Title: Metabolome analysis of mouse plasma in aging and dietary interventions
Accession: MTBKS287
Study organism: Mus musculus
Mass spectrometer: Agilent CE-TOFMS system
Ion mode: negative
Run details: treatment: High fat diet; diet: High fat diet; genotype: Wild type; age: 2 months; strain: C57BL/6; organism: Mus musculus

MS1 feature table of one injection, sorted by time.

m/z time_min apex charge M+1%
60.518 25.05 4.0e3 - -
120.702 25.06 3.0e3 - -
61.783 25.06 1.6e3 - -
60.129 25.07 8.9e3 - -
122.041 25.07 2.8e3 - -
120.926 25.07 2.6e3 - -
58.722 25.08 4.2e3 - -
194.984 25.08 2.8e3 - -
124.031 25.08 2.0e3 - -
120.676 25.09 3.2e3 - -
61.140 25.10 2.5e3 - -
60.609 25.12 3.6e3 - -
120.964 25.12 2.4e3 - -
118.261 25.12 2.0e3 - -
59.823 25.16 9.6e3 - -
120.657 25.16 3.3e3 - -
61.090 25.16 3.1e3 - -
194.984 25.16 2.7e3 - -
118.299 25.17 1.9e3 - -
118.128 25.17 1.9e3 - -
60.401 25.18 4.5e3 - -
120.997 25.18 2.4e3 - -
344.977 25.18 1.4e3 - -
58.971 25.19 4.3e3 - -
120.753 25.19 2.9e3 - -
123.994 25.19 1.5e3 - -
682.025 25.19 1.4e3 - -
60.206 25.20 6.4e3 - -
60.441 25.20 4.3e3 - -
106.021 25.20 1.7e3 - -
121.604 25.21 1.5e3 - -
118.958 25.21 1.5e3 - -
60.659 25.22 3.3e3 - -
60.166 25.24 6.7e3 - -
118.097 25.24 1.8e3 - -
60.487 25.25 4.0e3 - -
123.989 25.25 1.7e3 - -
118.438 25.26 1.9e3 - -
120.421 25.27 4.2e3 - -
60.563 25.28 3.8e3 - -
144.995 25.28 2.2e3 - -
59.805 25.29 9.5e3 - -
60.373 25.29 4.9e3 - -
92.615 25.29 1.7e3 - -
124.040 25.29 1.6e3 - -
61.701 25.29 1.5e3 - -
60.826 25.30 2.7e3 - -
61.490 25.30 1.8e3 - -
60.858 25.32 2.7e3 - -
118.711 25.32 1.6e3 - -
94.992 25.35 1.5e3 - -
120.842 25.36 2.7e3 - -
118.932 25.36 1.7e3 - -
117.954 25.36 1.6e3 - -
121.945 25.37 1.4e3 - -
60.184 25.38 6.9e3 - -
60.572 25.38 3.7e3 - -
120.785 25.38 2.8e3 - -
180.080 25.38 2.0e3 - -
121.399 25.38 1.9e3 - -
120.625 25.39 3.4e3 - -
180.029 25.40 1.1e4 - -
60.120 25.40 9.2e3 - -
194.988 25.40 2.8e3 - -
60.890 25.40 2.5e3 - -
60.473 25.41 4.4e3 - -
120.536 25.41 3.7e3 - -
60.799 25.41 2.8e3 - -
118.539 25.41 1.8e3 - -
106.025 25.42 1.8e3 - -
61.778 25.42 1.5e3 - -
58.695 25.44 4.0e3 - -
94.016 25.45 4.4e3 - -
58.918 25.45 4.0e3 - -
144.995 25.45 2.2e3 - -
94.018 25.46 4.0e3 - -
92.369 25.46 2.8e3 - -
92.582 25.46 1.6e3 - -
92.268 25.47 3.6e3 - -
61.417 25.48 1.9e3 - -
121.547 25.48 1.6e3 - -
59.760 25.50 1.0e4 - -
120.344 25.50 4.8e3 - -
62.024 25.50 2.3e3 - -
77.023 25.50 1.9e3 - -
58.753 25.51 4.1e3 - -
124.039 25.51 1.6e3 - -
58.941 25.52 4.7e3 - -
120.676 25.52 3.1e3 - -
120.843 25.52 2.8e3 - -
118.647 25.52 1.7e3 - -
61.810 25.52 1.5e3 - -
120.753 25.54 2.8e3 - -
60.369 25.55 4.9e3 - -
61.199 25.55 2.3e3 - -
61.436 25.55 1.9e3 - -
92.660 25.56 1.4e3 - -
92.190 25.57 4.8e3 - -
60.545 25.57 4.0e3 - -
89.025 25.57 1.4e3 - -
58.629 25.58 4.0e3 - -
120.510 25.58 4.0e3 - -
60.826 25.58 2.7e3 - -
119.936 25.59 6.8e3 - -
119.994 25.59 6.0e3 - -
60.120 25.60 9.1e3 - -
60.754 25.60 3.1e3 - -
294.981 25.60 2.1e3 - -
150.043 25.60 1.4e3 - -
58.766 25.62 4.3e3 - -
60.649 25.62 3.4e3 - -
92.347 25.62 2.9e3 - -
120.587 25.64 3.3e3 - -
61.609 25.64 1.6e3 - -
62.057 25.64 1.5e3 - -
58.918 25.65 4.0e3 - -
123.993 25.65 1.6e3 - -
106.025 25.66 1.9e3 - -
92.682 25.67 1.4e3 - -
94.992 25.68 1.7e3 - -
120.900 25.69 2.4e3 - -
92.593 25.69 1.6e3 - -
124.034 25.70 1.5e3 - -
118.109 25.71 1.9e3 - -
60.536 25.74 3.8e3 - -
120.612 25.74 3.4e3 - -
117.965 25.74 1.5e3 - -
61.938 25.74 1.4e3 - -
120.932 25.75 2.5e3 - -
61.646 25.75 1.5e3 - -
344.983 25.75 1.4e3 - -
119.987 25.76 6.0e3 - -
121.355 25.76 1.9e3 - -
60.609 25.77 3.5e3 - -
60.835 25.77 2.8e3 - -
61.691 25.77 1.5e3 - -
58.749 25.78 4.2e3 - -
65.999 25.78 1.4e3 - -
121.175 25.79 2.4e3 - -
118.400 25.79 1.9e3 - -
118.514 25.79 1.8e3 - -
60.184 25.80 6.6e3 - -
60.681 25.80 3.3e3 - -
121.284 25.80 2.0e3 - -
60.229 25.81 5.9e3 - -
61.090 25.81 3.0e3 - -
62.032 25.81 2.2e3 - -
120.312 25.83 5.1e3 - -
682.022 25.83 1.6e3 - -
122.041 25.84 2.5e3 - -
60.112 25.85 8.7e3 - -
120.894 25.85 2.5e3 - -
120.459 25.86 4.1e3 - -
91.035 25.86 1.7e3 - -
77.022 25.87 1.7e3 - -
150.048 25.87 1.4e3 - -
92.291 25.88 3.3e3 - -
58.554 25.88 3.0e3 - -
61.573 25.88 1.6e3 - -
106.025 25.88 1.6e3 - -
120.651 25.89 3.2e3 - -
92.314 25.89 3.1e3 - -
58.971 25.91 4.6e3 - -
58.740 25.91 4.2e3 - -
61.527 25.91 1.7e3 - -
60.963 25.94 2.4e3 - -
118.470 25.94 1.9e3 - -
144.991 25.95 2.5e3 - -
118.438 25.96 2.0e3 - -
61.700 25.96 1.5e3 - -
58.941 25.98 4.6e3 - -
58.682 25.98 4.2e3 - -
60.505 25.98 4.2e3 - -
106.021 25.98 1.7e3 - -
58.530 25.99 2.8e3 - -
121.316 25.99 2.0e3 - -
118.330 26.00 2.0e3 - -
124.035 26.00 1.7e3 - -
92.291 26.01 3.5e3 - -
194.984 26.03 3.0e3 - -
61.094 26.03 3.0e3 - -
120.971 26.04 2.4e3 - -
144.995 26.04 2.1e3 - -
137.047 26.04 2.1e3 - -
61.677 26.04 1.5e3 - -
60.468 26.05 4.2e3 - -
121.445 26.05 1.9e3 - -
60.690 26.06 3.4e3 - -
60.917 26.06 2.6e3 - -
61.399 26.06 2.0e3 - -
60.184 26.07 6.8e3 - -
120.612 26.07 3.5e3 - -
123.993 26.07 1.8e3 - -
118.844 26.08 1.6e3 - -
61.765 26.08 1.4e3 - -
92.132 26.09 1.0e4 - -
118.755 26.09 1.7e3 - -
121.598 26.09 1.6e3 - -
60.116 26.10 9.0e3 - -
77.023 26.10 1.9e3 - -
120.485 26.11 3.9e3 - -
61.090 26.13 3.0e3 - -
61.181 26.13 2.4e3 - -
121.477 26.13 1.7e3 - -
121.361 26.14 1.9e3 - -
60.473 26.15 4.1e3 - -
120.785 26.15 2.7e3 - -
61.409 26.15 1.9e3 - -
92.525 26.16 1.9e3 - -
120.190 26.17 6.7e3 - -
194.988 26.17 3.1e3 - -
92.336 26.17 3.0e3 - -
62.035 26.17 2.5e3 - -
682.022 26.17 1.5e3 - -
60.319 26.18 5.2e3 - -
58.767 26.18 4.1e3 - -
58.563 26.18 3.2e3 - -
65.998 26.18 1.5e3 - -
61.381 26.19 2.0e3 - -
124.039 26.19 1.5e3 - -
118.287 26.20 2.0e3 - -
59.922 26.21 7.8e3 - -
60.166 26.21 7.1e3 - -
61.673 26.21 1.6e3 - -
58.607 26.23 3.6e3 - -
194.984 26.23 2.8e3 - -
120.894 26.23 2.5e3 - -
77.996 26.25 4.0e3 - -
61.326 26.25 2.1e3 - -
120.574 26.26 3.4e3 - -
62.028 26.27 2.7e3 - -
106.021 26.27 1.7e3 - -
123.993 26.27 1.7e3 - -
61.108 26.28 3.1e3 - -
121.656 26.29 1.6e3 - -
134.044 26.30 3.0e3 - -
94.015 26.32 4.4e3 - -
60.419 26.33 4.4e3 - -
60.650 26.33 3.3e3 - -
61.163 26.33 2.4e3 - -
59.931 26.34 8.0e3 - -
194.989 26.34 2.9e3 - -
60.238 26.35 5.8e3 - -
120.332 26.35 4.8e3 - -
150.048 26.35 1.5e3 - -
58.572 26.36 3.3e3 - -
60.156 26.38 7.0e3 - -
123.992 26.38 1.8e3 - -
121.688 26.38 1.5e3 - -
60.346 26.39 4.9e3 - -
60.849 26.42 2.7e3 - -
61.285 26.42 2.2e3 - -
77.999 26.43 3.7e3 - -
120.805 26.43 2.7e3 - -
118.463 26.43 2.0e3 - -
121.406 26.43 1.9e3 - -
121.458 26.44 1.7e3 - -
194.984 26.45 2.7e3 - -
92.425 26.45 2.7e3 - -
61.363 26.46 1.9e3 - -
121.842 26.46 1.4e3 - -
92.218 26.47 4.1e3 - -
91.035 26.47 1.8e3 - -
77.023 26.47 1.5e3 - -
61.783 26.47 1.4e3 - -
119.853 26.48 8.1e3 - -
121.586 26.48 1.6e3 - -
60.374 26.49 4.8e3 - -
120.836 26.49 2.6e3 - -
121.182 26.50 2.4e3 - -
77.996 26.52 3.8e3 - -
118.920 26.52 1.7e3 - -
59.765 26.53 1.0e4 - -
60.509 26.53 4.1e3 - -
121.143 26.53 2.7e3 - -
60.854 26.53 2.6e3 - -
121.521 26.53 1.6e3 - -
89.028 26.53 1.4e3 - -
92.291 26.55 3.6e3 - -
60.709 26.56 3.4e3 - -
123.989 26.56 2.0e3 - -
61.582 26.56 1.7e3 - -
124.034 26.56 1.7e3 3 35
60.881 26.57 2.6e3 - -
118.349 26.57 2.0e3 - -
150.043 26.57 1.5e3 - -
58.776 26.58 4.2e3 - -
61.144 26.58 2.4e3 - -
118.958 26.59 1.6e3 - -
92.413 26.60 2.5e3 - -
60.166 26.62 6.8e3 - -
60.265 26.63 5.4e3 - -
92.582 26.63 1.7e3 - -
118.691 26.63 1.6e3 - -
66.000 26.63 1.4e3 - -
92.190 26.64 4.6e3 - -
60.944 26.65 2.5e3 - -
155.004 26.65 2.1e3 - -
92.464 26.66 2.2e3 - -
92.335 26.67 3.0e3 - -
92.133 26.68 1.0e4 - -
59.886 26.68 8.4e3 - -
77.996 26.68 4.1e3 - -
61.308 26.68 2.1e3 - -
61.454 26.68 1.8e3 - -
118.476 26.68 1.8e3 - -
124.039 26.68 1.5e3 - -
60.188 26.70 6.6e3 - -
118.236 26.72 2.0e3 - -
344.977 26.72 1.6e3 - -
60.663 26.73 3.3e3 - -
60.858 26.73 2.6e3 - -
120.331 26.74 4.8e3 - -
194.989 26.74 2.9e3 - -
118.927 26.74 1.8e3 - -
118.806 26.74 1.6e3 - -
106.025 26.76 1.7e3 - -
120.792 26.77 2.8e3 - -
121.432 26.77 1.8e3 - -
118.426 26.78 2.0e3 - -
120.370 26.79 4.8e3 - -
60.799 26.79 3.0e3 - -
61.121 26.79 2.5e3 - -
120.172 26.81 7.3e3 - -
92.224 26.81 4.0e3 - -
61.851 26.81 1.5e3 - -
92.162 26.82 5.9e3 - -
123.990 26.82 1.6e3 - -
120.619 26.84 3.3e3 - -
60.704 26.84 3.1e3 - -
61.089 26.84 2.9e3 - -
61.764 26.84 1.5e3 - -
61.153 26.85 2.5e3 - -
94.991 26.85 1.7e3 - -
121.566 26.85 1.6e3 - -
119.923 26.86 7.0e3 - -
60.509 26.86 3.9e3 - -
121.240 26.87 2.1e3 - -
61.299 26.88 2.1e3 - -
60.392 26.89 4.7e3 - -
58.883 26.89 4.3e3 - -
58.971 26.89 4.3e3 - -
61.135 26.92 2.5e3 - -
60.654 26.93 3.3e3 - -
194.984 26.93 2.9e3 - -
122.046 26.93 2.4e3 - -
77.023 26.93 2.2e3 - -
58.941 26.94 4.6e3 - -
120.779 26.94 2.9e3 - -
59.954 26.95 7.6e3 - -
118.210 26.95 1.9e3 - -
118.983 26.95 1.7e3 - -
92.313 26.96 3.2e3 - -
60.202 26.97 6.6e3 - -
194.989 26.98 2.8e3 - -
124.040 26.98 1.5e3 - -
60.301 26.99 5.4e3 - -
61.408 26.99 1.9e3 - -
61.765 26.99 1.5e3 - -
123.993 27.01 1.8e3 - -
682.030 27.01 1.5e3 - -
121.752 27.01 1.5e3 - -
106.025 27.02 1.7e3 - -
61.190 27.03 2.3e3 - -
61.281 27.03 2.1e3 - -
92.228 27.04 4.3e3 - -
118.059 27.05 1.9e3 - -
123.990 27.05 1.5e3 - -
60.166 27.06 6.8e3 - -
119.962 27.06 6.5e3 - -
61.090 27.06 3.0e3 - -
60.835 27.06 2.7e3 - -
58.536 27.07 2.8e3 - -
61.212 27.07 2.3e3 - -
61.536 27.09 1.7e3 - -
59.949 27.11 7.4e3 - -
120.663 27.11 3.1e3 - -
118.451 27.11 2.0e3 - -
120.561 27.13 3.6e3 - -
58.620 27.13 3.6e3 - -
119.859 27.14 7.9e3 - -
60.473 27.14 4.1e3 - -
120.740 27.14 2.9e3 - -
58.744 27.15 4.3e3 - -
682.023 27.15 1.6e3 - -
144.995 27.16 2.1e3 - -
118.242 27.16 1.9e3 - -
92.224 27.17 4.2e3 - -
58.651 27.17 3.8e3 - -
60.392 27.18 4.6e3 - -
118.210 27.18 2.0e3 - -
92.146 27.19 9.8e3 - -
119.981 27.19 6.4e3 - -
118.539 27.19 1.9e3 - -
60.636 27.21 3.3e3 - -
61.240 27.21 2.2e3 - -
118.590 27.21 1.8e3 - -
58.758 27.23 4.0e3 - -
144.991 27.23 2.5e3 - -
123.993 27.23 1.6e3 - -
